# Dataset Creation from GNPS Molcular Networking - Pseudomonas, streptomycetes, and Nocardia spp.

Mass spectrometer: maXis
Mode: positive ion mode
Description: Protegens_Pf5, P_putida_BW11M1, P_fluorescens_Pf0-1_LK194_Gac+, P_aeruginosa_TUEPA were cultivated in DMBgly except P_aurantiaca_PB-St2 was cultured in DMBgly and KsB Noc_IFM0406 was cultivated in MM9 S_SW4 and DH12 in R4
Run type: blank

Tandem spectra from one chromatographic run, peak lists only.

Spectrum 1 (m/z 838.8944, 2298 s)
99.080:67 103.075:59 115.075:71 117.091:100 491.318:50 549.361:58 651.428:47 665.446:48 709.470:48 838.899:49

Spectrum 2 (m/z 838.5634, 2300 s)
81.031:52 99.081:67 101.060:48 103.075:68 115.075:68 117.091:100 186.125:45 607.402:53 709.470:44 838.559:61

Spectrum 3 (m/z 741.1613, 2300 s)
103.075:5 117.091:9 233.175:4 447.293:5 505.335:5 563.376:5 603.496:100 604.499:50 605.502:12 607.402:5

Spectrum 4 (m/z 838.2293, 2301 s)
81.031:56 99.081:67 101.060:51 103.075:63 115.075:71 117.091:100 491.319:49 549.360:45 607.403:40 838.229:40

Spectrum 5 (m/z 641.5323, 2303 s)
89.060:2 101.060:1 117.091:2 297.280:2 433.279:2 507.367:6 508.370:3 577.480:7 578.485:2 641.533:100

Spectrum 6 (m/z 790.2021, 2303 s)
81.032:70 99.080:70 103.076:67 115.075:72 117.091:100 433.279:53 549.362:59 607.402:82 665.443:63 790.198:56

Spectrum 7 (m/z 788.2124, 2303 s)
81.031:48 99.080:54 103.075:55 115.075:59 117.091:100 549.361:55 607.402:53 651.427:48 665.445:62 785.638:46

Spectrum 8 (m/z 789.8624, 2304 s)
81.031:61 99.081:61 103.075:59 115.075:57 117.091:100 433.278:47 549.361:61 607.402:53 723.485:49 789.864:93

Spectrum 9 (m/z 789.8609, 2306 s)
81.031:46 99.081:66 103.075:49 115.075:62 117.091:77 505.334:40 607.403:45 665.446:50 723.487:41 789.864:100

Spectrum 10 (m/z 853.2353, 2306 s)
81.031:38 87.044:36 99.081:70 101.059:47 103.075:77 115.075:69 117.091:100 607.402:47 665.444:42 853.237:91

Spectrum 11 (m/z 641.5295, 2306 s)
73.028:2 81.032:1 103.075:1 283.262:2 447.293:1 505.333:1 507.364:6 508.368:2 577.481:9 641.533:100

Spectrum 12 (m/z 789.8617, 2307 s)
81.031:53 99.080:55 103.075:52 115.075:51 117.091:100 491.318:50 549.359:46 607.403:53 665.445:48 789.863:97

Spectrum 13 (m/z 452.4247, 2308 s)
69.070:20 81.070:60 93.070:14 95.086:20 110.096:28 121.102:13 123.118:14 135.116:13 328.301:13 452.426:100

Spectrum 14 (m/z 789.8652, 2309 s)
81.031:45 99.081:49 103.076:47 115.076:64 117.091:92 549.361:57 607.403:46 665.446:48 723.487:44 789.864:100

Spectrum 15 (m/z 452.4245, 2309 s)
79.054:22 81.070:55 95.086:17 107.086:27 109.101:16 110.097:43 135.117:19 137.133:22 245.149:15 452.425:100

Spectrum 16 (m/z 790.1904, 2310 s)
81.031:62 103.075:60 115.075:48 117.091:100 447.293:54 491.319:50 549.360:51 607.402:61 665.442:53 790.198:89

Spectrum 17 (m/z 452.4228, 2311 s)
69.070:40 81.070:45 89.060:10 95.086:16 101.070:15 110.097:26 178.157:13 248.237:15 316.300:11 452.424:100

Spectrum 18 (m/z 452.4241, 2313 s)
81.070:88 93.070:20 95.086:32 109.102:26 110.097:65 121.103:28 178.156:19 179.164:19 313.216:22 452.426:100

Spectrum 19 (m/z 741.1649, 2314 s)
81.031:8 99.080:7 117.091:8 186.124:6 447.293:5 563.377:5 603.496:100 604.499:46 605.500:11 741.167:7

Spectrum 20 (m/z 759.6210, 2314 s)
81.031:8 87.044:6 89.060:6 101.059:6 103.075:9 115.075:7 117.091:8 517.398:6 757.032:5 759.622:100

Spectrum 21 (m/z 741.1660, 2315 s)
81.031:8 99.080:6 117.091:11 447.294:8 505.335:7 549.357:6 603.496:100 604.500:51 605.501:13 741.164:7

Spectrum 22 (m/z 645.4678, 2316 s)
59.049:5 81.031:4 90.977:10 507.365:5 577.480:100 578.483:35 579.488:8 641.533:6 642.536:24 643.538:13

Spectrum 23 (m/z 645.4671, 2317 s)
81.032:4 90.977:10 507.367:5 577.481:100 578.484:42 579.487:10 641.535:6 642.537:19 643.540:12

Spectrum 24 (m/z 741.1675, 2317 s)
81.031:9 103.076:7 115.075:8 117.092:13 389.251:7 505.335:10 603.497:100 604.500:46 605.503:11 741.167:10

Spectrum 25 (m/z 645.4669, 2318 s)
90.977:6 507.365:3 577.481:100 578.484:36 579.487:9 642.537:12 643.540:6

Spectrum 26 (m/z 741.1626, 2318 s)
81.031:12 99.081:12 117.091:18 495.417:10 505.334:9 563.375:9 603.496:100 604.499:47 605.504:10 741.165:15

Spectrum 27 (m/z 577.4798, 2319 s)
95.085:8 101.071:8 195.100:13 327.199:8 507.366:100 508.366:33 509.369:10 575.412:17 575.544:8 577.479:66

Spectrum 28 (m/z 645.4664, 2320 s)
90.977:11 577.481:100 578.485:37 579.487:7 641.536:5 642.537:13 643.540:8

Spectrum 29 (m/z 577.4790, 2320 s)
301.212:12 313.278:15 325.215:18 390.258:11 507.365:100 508.369:25 509.372:20 518.461:9 575.411:37 577.479:73

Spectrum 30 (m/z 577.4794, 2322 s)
87.045:19 89.061:12 195.099:14 301.209:11 327.290:14 507.365:92 508.371:57 509.366:11 575.411:35 577.480:100
